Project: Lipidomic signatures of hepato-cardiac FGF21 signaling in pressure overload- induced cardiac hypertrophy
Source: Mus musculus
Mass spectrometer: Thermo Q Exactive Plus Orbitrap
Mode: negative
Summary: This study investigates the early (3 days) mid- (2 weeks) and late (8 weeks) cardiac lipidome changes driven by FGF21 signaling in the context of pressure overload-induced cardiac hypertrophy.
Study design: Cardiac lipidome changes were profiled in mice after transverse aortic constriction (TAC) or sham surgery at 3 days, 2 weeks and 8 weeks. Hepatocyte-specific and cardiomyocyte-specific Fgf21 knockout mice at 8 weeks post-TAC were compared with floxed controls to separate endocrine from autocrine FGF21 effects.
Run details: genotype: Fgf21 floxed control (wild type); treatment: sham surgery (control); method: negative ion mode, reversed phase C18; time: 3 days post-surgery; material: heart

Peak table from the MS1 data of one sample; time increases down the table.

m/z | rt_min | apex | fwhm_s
889.4052 | 7.92 | 1.3e5 | 11
722.5130 | 7.92 | 8.8e4 | 6
421.0124 | 7.92 | 6.9e4 | 33
563.0166 | 7.92 | 6.8e4 | 9
187.9408 | 7.92 | 6.7e4 | 32
176.9969 | 7.92 | 6.5e4 | 10
894.4450 | 7.94 | 3.2e5 | 15
391.2267 | 7.94 | 6.5e4 | 30
839.5908 | 7.95 | 1.6e5 | 10
230.9881 | 7.95 | 9.8e4 | 15
601.0310 | 7.95 | 7.5e4 | 40
160.9784 | 7.96 | 9.3e4 | 4
600.5212 | 7.96 | 7.7e4 | 4
571.0417 | 7.96 | 7.1e4 | 11
499.0415 | 7.96 | 7.0e4 | 9
631.0416 | 7.96 | 6.9e4 | 16
641.0444 | 7.97 | 1.1e5 | 3
1489.0465 | 7.97 | 8.8e4 | 7
463.0228 | 7.97 | 8.8e4 | 37
258.9008 | 7.99 | 3.2e5 | 11
193.9257 | 7.99 | 2.8e5 | 74
235.0031 | 7.99 | 8.0e4 | 13
541.0508 | 7.99 | 7.0e4 | 8
924.4728 | 8.00 | 2.0e5 | 12
449.0240 | 8.00 | 6.9e4 | 7
331.0229 | 8.01 | 7.7e4 | 16
409.0139 | 8.01 | 7.4e4 | 11
317.0055 | 8.01 | 6.8e4 | 9
575.0534 | 8.01 | 6.8e4 | 8
245.0037 | 8.01 | 6.6e4 | 4
623.0349 | 8.01 | 6.5e4 | 9
202.9388 | 8.01 | 6.4e4 | 6
743.5345 | 8.02 | 1.2e5 | 9
262.9950 | 8.02 | 9.4e4 | 12
477.0381 | 8.02 | 8.3e4 | 35
367.0043 | 8.02 | 7.7e4 | 6
190.9927 | 8.02 | 7.2e4 | 8
152.9952 | 8.02 | 7.0e4 | 12
363.0296 | 8.02 | 6.8e4 | 12
589.0319 | 8.02 | 6.8e4 | 32
337.0298 | 8.02 | 6.5e4 | 7
848.5814 | 8.03 | 2.5e5 | 14
925.4539 | 8.03 | 1.3e5 | 8
809.5542 | 8.03 | 9.8e4 | 10
591.0479 | 8.03 | 9.0e4 | 28
527.0351 | 8.03 | 8.2e4 | 32
157.8997 | 8.03 | 8.0e4 | 8
411.0100 | 8.03 | 7.1e4 | 6
597.0556 | 8.03 | 7.0e4 | 29
673.0510 | 8.03 | 6.5e4 | 6
543.0284 | 8.05 | 9.0e4 | 30
445.0321 | 8.05 | 8.7e4 | 20
353.0246 | 8.05 | 7.8e4 | 7
605.0265 | 8.05 | 6.5e4 | 9
413.0260 | 8.06 | 8.1e4 | 30
619.0421 | 8.06 | 7.7e4 | 12
808.5509 | 8.07 | 1.7e5 | 8
339.2005 | 8.07 | 8.5e4 | 29
539.0349 | 8.07 | 7.9e4 | 6
661.0320 | 8.07 | 6.9e4 | 13
567.0287 | 8.07 | 6.5e4 | 31
841.5206 | 8.08 | 1.3e5 | 12
915.4213 | 8.08 | 9.4e4 | 9
549.0382 | 8.08 | 8.3e4 | 29
368.9997 | 8.08 | 7.2e4 | 11
555.0294 | 8.08 | 6.8e4 | 19
871.5713 | 8.08 | 6.5e4 | 9
577.0320 | 8.09 | 8.4e4 | 39
787.5978 | 8.09 | 7.2e4 | 9
493.0130 | 8.09 | 7.1e4 | 8
916.4198 | 8.10 | 1.6e5 | 4
220.8867 | 8.10 | 1.2e5 | 5
842.4543 | 8.10 | 1.0e5 | 8
391.0025 | 8.10 | 9.0e4 | 29
591.0285 | 8.10 | 7.1e4 | 33
771.8264 | 8.10 | 7.1e4 | 7
615.0464 | 8.10 | 7.1e4 | 34
171.0188 | 8.10 | 7.0e4 | 23
920.4606 | 8.12 | 3.0e5 | 14
349.0134 | 8.12 | 1.1e5 | 16
565.0491 | 8.12 | 7.2e4 | 30
583.0401 | 8.12 | 7.1e4 | 36
840.5173 | 8.13 | 2.3e5 | 14
453.0190 | 8.13 | 7.0e4 | 4
585.0194 | 8.13 | 6.9e4 | 6
912.4208 | 8.13 | 6.8e4 | 8
509.0443 | 8.13 | 6.7e4 | 9
669.0393 | 8.13 | 6.6e4 | 11
871.4642 | 8.14 | 3.1e5 | 9
891.4289 | 8.14 | 1.0e5 | 8
439.0033 | 8.14 | 8.1e4 | 12
481.0133 | 8.14 | 7.7e4 | 28
417.0007 | 8.14 | 7.2e4 | 9
161.9123 | 8.14 | 6.9e4 | 16
573.0201 | 8.14 | 6.9e4 | 11
902.4651 | 8.15 | 1.1e5 | 10
557.0255 | 8.15 | 8.2e4 | 22
597.0389 | 8.15 | 8.2e4 | 8
435.0279 | 8.15 | 7.4e4 | 12
285.0006 | 8.15 | 6.5e4 | 16
259.9010 | 8.16 | 9.8e4 | 30
431.0163 | 8.16 | 8.5e4 | 12
735.0492 | 8.16 | 6.9e4 | 8
923.4639 | 8.18 | 1.7e5 | 13
367.0042 | 8.18 | 9.0e4 | 24
202.8564 | 8.18 | 8.5e4 | 21
816.5568 | 8.18 | 6.7e4 | 12
201.8581 | 8.19 | 3.2e5 | 22
381.0199 | 8.19 | 7.8e4 | 30
865.4528 | 8.19 | 6.7e4 | 16
713.0461 | 8.19 | 6.7e4 | 12
174.9550 | 8.20 | 2.1e5 | 82
734.5145 | 8.20 | 1.0e5 | 11
206.9879 | 8.20 | 8.9e4 | 25
403.0219 | 8.20 | 8.5e4 | 37
356.9998 | 8.21 | 8.1e4 | 21
299.0159 | 8.21 | 8.1e4 | 4
838.5532 | 8.21 | 7.7e4 | 21
334.9977 | 8.21 | 6.8e4 | 18
491.0165 | 8.21 | 6.7e4 | 5
541.0507 | 8.21 | 6.5e4 | 5
848.4557 | 8.22 | 2.0e5 | 10
198.8635 | 8.22 | 1.5e5 | 19
267.0065 | 8.22 | 8.3e4 | 22
653.0452 | 8.22 | 6.7e4 | 19
214.9930 | 8.23 | 1.0e5 | 73
265.0107 | 8.23 | 9.2e4 | 63
911.4303 | 8.23 | 9.1e4 | 8
289.0118 | 8.23 | 8.6e4 | 33
435.0276 | 8.23 | 7.3e4 | 13
248.9991 | 8.23 | 7.0e4 | 20
154.9913 | 8.23 | 7.0e4 | 26
307.0022 | 8.23 | 6.6e4 | 28
209.0036 | 8.24 | 1.1e5 | 17
501.0365 | 8.24 | 8.9e4 | 37
465.0182 | 8.24 | 8.6e4 | 24
389.0063 | 8.24 | 8.1e4 | 32
230.9882 | 8.24 | 8.0e4 | 7
195.0065 | 8.24 | 8.0e4 | 30
298.9964 | 8.24 | 6.6e4 | 16
212.9102 | 8.25 | 2.4e5 | 13
311.1692 | 8.25 | 1.3e5 | 62
293.1763 | 8.25 | 1.1e5 | 31
220.8868 | 8.25 | 1.0e5 | 13
180.9884 | 8.25 | 9.2e4 | 23
245.0042 | 8.25 | 8.2e4 | 25
301.0120 | 8.25 | 7.4e4 | 24
789.5759 | 8.25 | 7.2e4 | 7
559.0413 | 8.25 | 7.0e4 | 29
224.9962 | 8.25 | 6.5e4 | 22
864.4502 | 8.26 | 1.1e5 | 17
473.2830 | 8.26 | 1.1e5 | 73
240.9906 | 8.26 | 7.4e4 | 27
429.0371 | 8.26 | 7.4e4 | 35
358.9956 | 8.26 | 7.3e4 | 20
348.9935 | 8.26 | 6.6e4 | 14
315.0078 | 8.27 | 8.1e4 | 33
268.9858 | 8.27 | 7.1e4 | 29
898.4622 | 8.29 | 1.3e5 | 10
212.9973 | 8.29 | 9.2e4 | 10
297.1628 | 8.29 | 8.7e4 | 20
220.9838 | 8.29 | 7.3e4 | 35
223.0194 | 8.29 | 6.9e4 | 20
804.5561 | 8.30 | 1.5e5 | 9
1207.7703 | 8.30 | 1.3e5 | 8
215.8453 | 8.30 | 1.1e5 | 11
405.0174 | 8.31 | 1.0e5 | 21
152.9957 | 8.31 | 9.6e4 | 15
276.9918 | 8.31 | 7.6e4 | 30
897.4598 | 8.32 | 2.3e5 | 9
826.5621 | 8.32 | 1.6e5 | 29
200.1185 | 8.32 | 1.1e5 | 18
752.5252 | 8.32 | 7.0e4 | 12
216.9924 | 8.32 | 6.9e4 | 20
287.0127 | 8.32 | 6.8e4 | 21
300.9921 | 8.33 | 8.3e4 | 21
417.0174 | 8.33 | 7.8e4 | 25
485.0249 | 8.33 | 7.6e4 | 21
353.0049 | 8.33 | 7.4e4 | 25
212.9970 | 8.34 | 8.8e4 | 6
349.0138 | 8.34 | 8.0e4 | 17
230.9876 | 8.34 | 7.4e4 | 6
913.4543 | 8.35 | 1.9e5 | 13
762.5659 | 8.35 | 9.1e4 | 26
533.0428 | 8.36 | 8.8e4 | 24
342.8558 | 8.37 | 2.0e5 | 11
233.0039 | 8.37 | 1.4e5 | 20
427.0215 | 8.37 | 7.3e4 | 32
187.1060 | 8.37 | 6.6e4 | 22
323.0139 | 8.39 | 1.4e5 | 17
341.8579 | 8.39 | 1.2e5 | 10
305.0232 | 8.39 | 1.1e5 | 18
283.0013 | 8.39 | 1.0e5 | 22
365.0249 | 8.39 | 9.8e4 | 28
187.9772 | 8.39 | 9.7e4 | 19
515.0152 | 8.39 | 8.7e4 | 34
401.0061 | 8.39 | 8.3e4 | 32
353.0248 | 8.39 | 7.8e4 | 25
575.0531 | 8.39 | 7.2e4 | 22
204.9886 | 8.39 | 6.8e4 | 32
259.0011 | 8.40 | 1.5e5 | 18
212.9973 | 8.40 | 1.2e5 | 8
186.9978 | 8.40 | 9.9e4 | 24
197.0022 | 8.40 | 9.2e4 | 27
371.0153 | 8.40 | 8.5e4 | 40
176.9971 | 8.40 | 8.3e4 | 17
397.0310 | 8.40 | 8.1e4 | 15
194.9878 | 8.40 | 8.0e4 | 22
519.0271 | 8.40 | 7.8e4 | 30
234.9996 | 8.40 | 7.7e4 | 26
505.0121 | 8.40 | 7.3e4 | 28
332.9984 | 8.40 | 6.6e4 | 20
291.0075 | 8.42 | 1.3e5 | 23
229.0089 | 8.42 | 9.7e4 | 24
487.0206 | 8.42 | 8.8e4 | 27
340.8602 | 8.42 | 8.0e4 | 7
483.0456 | 8.42 | 8.0e4 | 25
433.0485 | 8.42 | 6.8e4 | 20
226.9944 | 8.43 | 1.2e5 | 21
339.0088 | 8.43 | 9.8e4 | 23
162.9976 | 8.43 | 9.6e4 | 17
320.9983 | 8.43 | 7.8e4 | 10
611.0344 | 8.43 | 7.1e4 | 25
331.0030 | 8.43 | 6.9e4 | 33
425.0261 | 8.43 | 6.9e4 | 12
399.0268 | 8.43 | 6.6e4 | 12
834.5570 | 8.44 | 2.9e5 | 11
1026.5240 | 8.44 | 2.0e5 | 13
241.0103 | 8.44 | 1.6e5 | 22
355.0203 | 8.44 | 1.6e5 | 20
842.5920 | 8.44 | 1.4e5 | 7
337.0300 | 8.44 | 1.1e5 | 18
497.0248 | 8.44 | 1.1e5 | 20
415.0217 | 8.44 | 9.7e4 | 20
333.0187 | 8.44 | 9.4e4 | 20
547.0217 | 8.44 | 8.7e4 | 30
369.0363 | 8.44 | 8.3e4 | 25
257.0051 | 8.44 | 7.8e4 | 29
281.0057 | 8.44 | 7.1e4 | 22
629.0254 | 8.44 | 7.1e4 | 34
471.0092 | 8.44 | 6.4e4 | 14
447.0278 | 8.45 | 9.7e4 | 32
537.0179 | 8.45 | 7.6e4 | 26
284.9970 | 8.45 | 7.5e4 | 21
453.0185 | 8.45 | 7.2e4 | 17
493.0131 | 8.45 | 6.9e4 | 14
182.9864 | 8.45 | 6.6e4 | 25
368.9997 | 8.46 | 8.6e4 | 21
321.0182 | 8.46 | 8.3e4 | 25
363.0096 | 8.46 | 7.5e4 | 17
1027.5229 | 8.47 | 3.1e5 | 28
162.8922 | 8.47 | 1.9e5 | 49
159.8926 | 8.47 | 1.5e5 | 12
503.0158 | 8.47 | 6.9e4 | 11
858.5659 | 8.47 | 6.5e4 | 5
864.6128 | 8.48 | 1.6e5 | 9
202.9388 | 8.48 | 1.2e5 | 18
156.8936 | 8.48 | 1.0e5 | 26
161.8928 | 8.48 | 8.2e4 | 9
913.5811 | 8.49 | 1.4e5 | 9
296.9979 | 8.49 | 7.8e4 | 5
509.0247 | 8.49 | 6.9e4 | 28
573.0373 | 8.49 | 6.7e4 | 20
173.9250 | 8.50 | 1.7e5 | 13
767.5330 | 8.50 | 1.0e5 | 3
198.9409 | 8.50 | 1.0e5 | 17
579.0280 | 8.50 | 7.9e4 | 25
947.5820 | 8.51 | 1.0e5 | 9
992.5695 | 8.52 | 3.2e5 | 18
883.6049 | 8.52 | 2.5e5 | 9
539.0350 | 8.52 | 9.1e4 | 7
715.5658 | 8.54 | 1.1e5 | 13
932.5435 | 8.55 | 1.8e5 | 10
877.7413 | 8.55 | 1.6e5 | 12
178.9766 | 8.55 | 1.3e5 | 9
180.9723 | 8.55 | 1.2e5 | 15
190.8873 | 8.55 | 9.9e4 | 18
790.5888 | 8.56 | 1.7e5 | 10
160.8914 | 8.56 | 1.5e5 | 24
201.9400 | 8.56 | 1.0e5 | 26
219.7763 | 8.56 | 7.9e4 | 8
870.4468 | 8.57 | 2.3e5 | 10
993.5737 | 8.57 | 2.1e5 | 19
887.5653 | 8.57 | 1.4e5 | 9
447.0274 | 8.57 | 8.7e4 | 3
895.5820 | 8.58 | 2.1e5 | 9
158.8918 | 8.58 | 9.5e4 | 14
819.5518 | 8.59 | 1.4e5 | 8
651.0281 | 8.59 | 9.0e4 | 8
834.5584 | 8.60 | 1.6e5 | 6
821.5791 | 8.60 | 8.9e4 | 6
171.0188 | 8.60 | 6.9e4 | 40
513.0363 | 8.60 | 6.5e4 | 9
871.4468 | 8.61 | 3.0e5 | 8
206.9719 | 8.61 | 1.8e5 | 17
816.5557 | 8.61 | 1.2e5 | 3
200.9392 | 8.61 | 1.1e5 | 4
233.1543 | 8.61 | 1.0e5 | 92
230.9878 | 8.61 | 8.7e4 | 10
645.0379 | 8.61 | 6.5e4 | 6
429.0176 | 8.61 | 6.5e4 | 4
869.5689 | 8.62 | 1.7e5 | 12
477.0179 | 8.62 | 9.3e4 | 7
223.0193 | 8.62 | 8.6e4 | 39
212.9970 | 8.62 | 8.1e4 | 6
307.0023 | 8.62 | 7.5e4 | 39
946.5809 | 8.64 | 1.6e5 | 19
293.1762 | 8.64 | 9.0e4 | 8
271.0211 | 8.64 | 6.5e4 | 6
565.0490 | 8.66 | 8.8e4 | 37
319.0023 | 8.66 | 8.7e4 | 6
391.2263 | 8.67 | 8.4e4 | 16
443.0160 | 8.67 | 8.0e4 | 4
617.0253 | 8.67 | 7.0e4 | 21
607.0228 | 8.67 | 6.9e4 | 20
621.0380 | 8.67 | 6.8e4 | 8
483.0457 | 8.68 | 7.8e4 | 34
195.0064 | 8.69 | 8.2e4 | 17
890.4659 | 8.69 | 7.7e4 | 9
240.9903 | 8.69 | 6.7e4 | 43
453.0181 | 8.69 | 6.4e4 | 6
351.0091 | 8.70 | 1.3e5 | 40
539.0154 | 8.70 | 8.8e4 | 8
543.0280 | 8.70 | 7.6e4 | 4
599.0347 | 8.70 | 7.3e4 | 8
221.0039 | 8.70 | 6.6e4 | 6
994.5745 | 8.70 | 6.5e4 | 7
152.9956 | 8.71 | 1.2e5 | 2
451.0393 | 8.71 | 1.1e5 | 25
403.0215 | 8.71 | 8.6e4 | 17
545.0255 | 8.71 | 7.8e4 | 11
245.0040 | 8.71 | 7.8e4 | 8
457.0316 | 8.71 | 7.8e4 | 5
403.0026 | 8.71 | 7.4e4 | 18
665.0437 | 8.71 | 7.4e4 | 10
286.9960 | 8.71 | 6.6e4 | 10
440.9989 | 8.71 | 6.5e4 | 6
571.0411 | 8.71 | 6.5e4 | 26
1483.0951 | 8.72 | 1.7e5 | 12
896.4605 | 8.72 | 1.6e5 | 10
250.9948 | 8.72 | 1.3e5 | 34
613.0306 | 8.72 | 8.4e4 | 30
377.0250 | 8.72 | 7.0e4 | 18
293.0059 | 8.72 | 6.9e4 | 6
891.4667 | 8.72 | 6.8e4 | 4
575.0531 | 8.72 | 6.7e4 | 18
405.0174 | 8.73 | 1.2e5 | 43
230.9880 | 8.73 | 7.7e4 | 3
860.4541 | 8.73 | 6.9e4 | 6
663.0292 | 8.73 | 6.5e4 | 5
477.0180 | 8.73 | 6.5e4 | 9
529.0307 | 8.74 | 9.4e4 | 42
485.0248 | 8.74 | 8.4e4 | 20
1482.0912 | 8.75 | 1.8e5 | 9
836.5816 | 8.76 | 2.9e5 | 14
898.4615 | 8.76 | 2.5e5 | 11
892.5387 | 8.76 | 1.3e5 | 9
469.0297 | 8.76 | 1.0e5 | 47
928.4922 | 8.76 | 9.6e4 | 11
802.5616 | 8.76 | 8.7e4 | 15
164.9957 | 8.76 | 8.5e4 | 39
1484.0971 | 8.76 | 7.9e4 | 6
281.0054 | 8.76 | 7.7e4 | 10
289.0118 | 8.76 | 7.3e4 | 38
557.0437 | 8.76 | 6.6e4 | 10
653.0448 | 8.76 | 6.5e4 | 20
850.5980 | 8.77 | 1.5e5 | 12
229.0089 | 8.77 | 1.1e5 | 35
333.0185 | 8.77 | 9.7e4 | 38
593.0437 | 8.77 | 8.2e4 | 6
385.0116 | 8.77 | 7.7e4 | 34
449.0238 | 8.77 | 7.7e4 | 33
375.0093 | 8.77 | 6.7e4 | 15
718.5417 | 8.78 | 2.4e5 | 12
846.5483 | 8.78 | 1.1e5 | 10
152.9956 | 8.78 | 1.0e5 | 3
327.0079 | 8.78 | 7.4e4 | 29
633.0372 | 8.78 | 6.6e4 | 32
814.5983 | 8.79 | 2.6e5 | 10
174.9549 | 8.79 | 2.1e5 | 43
415.0216 | 8.79 | 1.1e5 | 14
353.0247 | 8.79 | 9.9e4 | 40
230.9869 | 8.79 | 7.0e4 | 14
927.4907 | 8.80 | 1.5e5 | 10
926.4934 | 8.80 | 1.1e5 | 10
248.9991 | 8.80 | 8.0e4 | 17
347.0140 | 8.80 | 7.4e4 | 18
260.9994 | 8.80 | 7.1e4 | 21
368.9997 | 8.82 | 1.3e5 | 36
519.0271 | 8.82 | 9.3e4 | 41
373.0111 | 8.83 | 1.4e5 | 29
342.8556 | 8.83 | 1.2e5 | 22
356.9996 | 8.83 | 1.1e5 | 38
569.0242 | 8.83 | 8.7e4 | 37
367.0207 | 8.83 | 7.1e4 | 37
465.0547 | 8.83 | 6.5e4 | 23
445.0320 | 8.83 | 6.5e4 | 14
337.0298 | 8.84 | 1.1e5 | 38
341.8579 | 8.84 | 1.0e5 | 15
561.0372 | 8.84 | 9.8e4 | 69
